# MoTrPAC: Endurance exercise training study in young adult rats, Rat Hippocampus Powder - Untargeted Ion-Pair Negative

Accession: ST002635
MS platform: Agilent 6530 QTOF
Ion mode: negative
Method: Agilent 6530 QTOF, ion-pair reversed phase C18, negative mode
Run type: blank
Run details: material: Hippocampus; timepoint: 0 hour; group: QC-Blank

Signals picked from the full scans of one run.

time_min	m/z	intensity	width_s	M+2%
5.19	680.892	7.1e2	11	-
5.21	574.953	1.1e3	20	-
5.21	538.998	1.1e3	49	-
5.21	880.801	1.0e3	8	-
5.21	527.924	8.2e2	18	-
5.21	781.858	7.8e2	8	-
5.21	628.920	6.7e2	10	-
5.21	846.822	6.3e2	10	-
5.21	965.997	6.2e2	11	-
5.22	435.966	1.4e3	40	-
5.22	714.956	1.1e3	11	-
5.22	811.895	8.8e2	14	-
5.22	612.908	7.7e2	9	-
5.22	788.883	7.5e2	6	-
5.22	790.884	6.7e2	7	-
5.24	199.851	1.2e3	34	-
5.24	705.879	1.0e3	10	-
5.24	693.922	9.9e2	19	-
5.24	653.916	7.3e2	6	-
5.24	620.999	6.5e2	12	-
5.24	629.875	6.2e2	6	-
5.26	299.006	1.3e3	14	-
5.26	365.918	7.8e2	22	-
5.26	883.780	7.1e2	13	-
5.26	232.975	6.2e2	6	-
5.26	725.837	6.0e2	9	-
5.27	656.947	1.2e3	5	-
5.27	381.009	1.1e3	30	-
5.27	156.945	9.8e2	10	-
5.27	662.986	8.6e2	16	-
5.27	744.918	8.1e2	7	-
5.27	599.967	7.4e2	10	-
5.27	505.000	7.4e2	7	-
5.27	615.953	7.2e2	10	-
5.27	784.918	7.1e2	9	-
5.27	1080.942	6.4e2	11	-
5.29	491.964	1.2e3	25	-
5.29	574.946	1.1e3	9	-
5.29	660.854	9.4e2	8	-
5.29	986.797	6.1e2	7	-
5.31	749.929	9.0e2	10	-
5.31	532.917	8.6e2	10	-
5.31	534.923	7.6e2	18	-
5.31	629.922	7.0e2	8	-
5.31	607.904	6.8e2	7	-
5.32	823.841	1.2e3	12	-
5.32	732.927	1.0e3	26	-
5.32	662.921	9.4e2	8	-
5.32	608.907	7.1e2	5	-
5.34	680.961	8.7e2	47	-
5.34	745.853	7.5e2	6	-
5.34	720.884	7.2e2	18	-
5.36	505.937	1.1e3	12	-
5.36	447.922	1.0e3	42	-
5.36	392.964	7.6e2	8	-
5.36	742.872	7.1e2	12	-
5.36	688.913	6.9e2	12	-
5.36	773.863	6.3e2	9	-
5.37	347.947	1.1e3	10	-
5.37	553.940	1.0e3	16	-
5.37	656.960	9.5e2	7	-
5.37	616.930	9.4e2	10	-
5.37	665.858	8.4e2	9	-
5.37	660.929	8.0e2	12	-
5.37	798.808	7.1e2	13	-
5.37	609.920	7.0e2	6	-
5.39	593.954	1.3e3	9	-
5.39	607.893	8.8e2	10	-
5.39	471.936	8.6e2	11	-
5.39	530.925	7.3e2	26	-
5.39	793.929	7.3e2	7	-
5.39	882.797	6.6e2	7	-
5.41	729.898	1.2e3	30	-
5.41	781.774	7.0e2	7	-
5.42	786.906	9.5e2	25	-
5.42	710.921	8.0e2	10	-
5.42	697.959	7.5e2	12	-
5.42	826.859	6.8e2	6	-
5.44	613.922	1.1e3	12	-
5.44	692.914	1.0e3	32	-
5.44	658.944	8.5e2	5	-
5.44	762.903	8.2e2	10	-
5.44	707.883	8.1e2	10	-
5.44	422.932	7.1e2	18	-
5.44	895.890	7.0e2	12	-
5.46	422.996	1.0e3	18	-
5.46	615.959	9.0e2	9	-
5.46	743.826	7.9e2	10	-
5.46	706.878	7.6e2	10	-
5.46	807.824	5.9e2	11	-
5.47	573.967	1.3e3	48	-
5.47	586.937	9.5e2	44	-
5.47	576.942	7.0e2	6	-
5.47	672.878	6.5e2	7	-
5.47	888.826	6.2e2	10	-
5.49	558.965	1.0e3	50	-
5.49	576.936	8.6e2	31	-
5.49	573.907	8.5e2	8	-
5.49	734.925	8.5e2	6	-
5.49	702.915	7.2e2	11	-
5.49	892.799	6.8e2	7	-
5.49	796.810	6.1e2	8	-
5.51	673.944	9.8e2	42	-
5.51	675.953	9.8e2	12	-
5.51	689.895	8.5e2	17	-
5.51	723.878	6.2e2	9	-
5.51	745.924	6.2e2	9	-
5.52	614.919	9.1e2	14	-
5.52	574.962	9.1e2	12	-
5.52	655.968	8.6e2	28	-
5.52	821.855	7.6e2	21	-
5.52	492.936	7.5e2	12	-
5.54	598.958	1.2e3	35	-
5.56	711.926	1.1e3	18	-
5.56	749.926	8.4e2	15	-
5.56	769.904	8.0e2	14	-
5.56	674.939	7.4e2	14	-
5.56	533.955	6.8e2	12	-
5.56	773.928	6.3e2	9	-
5.57	59.015	1.2e3	18	-
5.57	668.936	1.1e3	30	-
5.57	882.842	7.7e2	7	-
5.57	662.917	6.3e2	8	-
5.59	525.899	7.5e2	8	-
5.59	527.924	7.0e2	9	-
5.59	846.868	6.6e2	10	-
5.61	629.922	8.8e2	10	-
5.61	456.993	7.4e2	7	-
5.61	910.816	6.9e2	7	-
5.61	537.996	6.8e2	20	-
5.61	638.972	6.4e2	6	-
5.62	485.032	1.5e3	9	-
5.62	362.291	1.2e3	6	-
5.62	433.176	1.0e3	7	-
5.62	615.948	8.5e2	18	-
5.62	531.976	6.7e2	12	-
5.64	662.923	1.0e3	11	-
5.64	749.853	8.6e2	7	-
5.64	416.980	7.7e2	9	-
5.64	762.891	6.0e2	10	-
5.66	805.892	6.1e2	10	-
5.69	786.910	8.9e2	10	-
5.69	666.864	7.4e2	7	-
5.69	144.924	7.2e2	13	-
5.69	678.838	7.1e2	10	-
5.69	574.947	6.1e2	14	-
5.71	682.868	8.9e2	11	-
5.71	744.920	7.1e2	13	-
5.72	365.919	1.2e3	25	-
5.72	455.996	9.5e2	7	-
5.74	134.895	1.6e3	14	-
5.74	504.935	1.1e3	51	-
5.74	622.907	9.6e2	15	-
5.74	615.956	8.1e2	8	-
5.76	291.989	1.6e3	73	-
5.76	628.925	7.7e2	10	-
5.76	347.944	7.3e2	12	-
5.76	957.964	7.1e2	13	-
5.76	571.911	6.1e2	14	-
5.76	249.978	6.1e2	13	-
5.79	664.893	1.1e3	10	-
5.79	787.879	6.9e2	8	-
5.79	717.935	6.1e2	10	-
5.81	216.854	9.3e2	9	-
5.81	704.905	7.4e2	14	-
5.81	232.975	6.7e2	12	-
5.84	706.886	6.0e2	9	-
5.86	497.983	6.8e2	7	-
5.87	251.973	9.7e2	9	-
5.89	236.971	1.5e3	6	-
5.89	422.931	1.1e3	20	-
5.89	440.049	8.5e2	4	-
5.89	128.949	7.1e2	11	-
5.91	940.002	1.7e3	6	-
5.91	201.958	1.5e3	14	-
5.91	965.998	1.4e3	8	-
5.91	142.992	1.1e3	10	-
5.91	119.035	8.2e2	6	-
5.92	1062.018	1.4e3	34	-
5.92	1122.961	1.1e3	5	-
5.92	1155.981	8.8e2	6	-
5.99	345.275	8.8e2	13	-
6.01	322.251	1.5e3	4	-
6.01	580.172	1.5e3	4	-
6.01	101.933	1.0e3	10	-
6.01	362.291	1.0e3	5	-
6.01	133.924	9.0e2	4	-
6.01	120.930	8.5e2	7	-
6.01	119.933	6.0e2	5	-
6.02	491.157	1.6e3	6	-
6.02	468.079	1.4e3	4	-
6.02	161.944	1.4e3	9	-
6.02	198.931	7.8e2	7	-
6.02	484.095	6.3e2	4	-
6.04	162.889	1.3e3	5	-
6.06	536.917	8.4e2	6	-
6.07	548.954	7.2e2	6	-
6.07	160.889	6.9e2	12	-
6.09	558.944	1.3e3	6	-
6.09	552.887	8.5e2	12	-
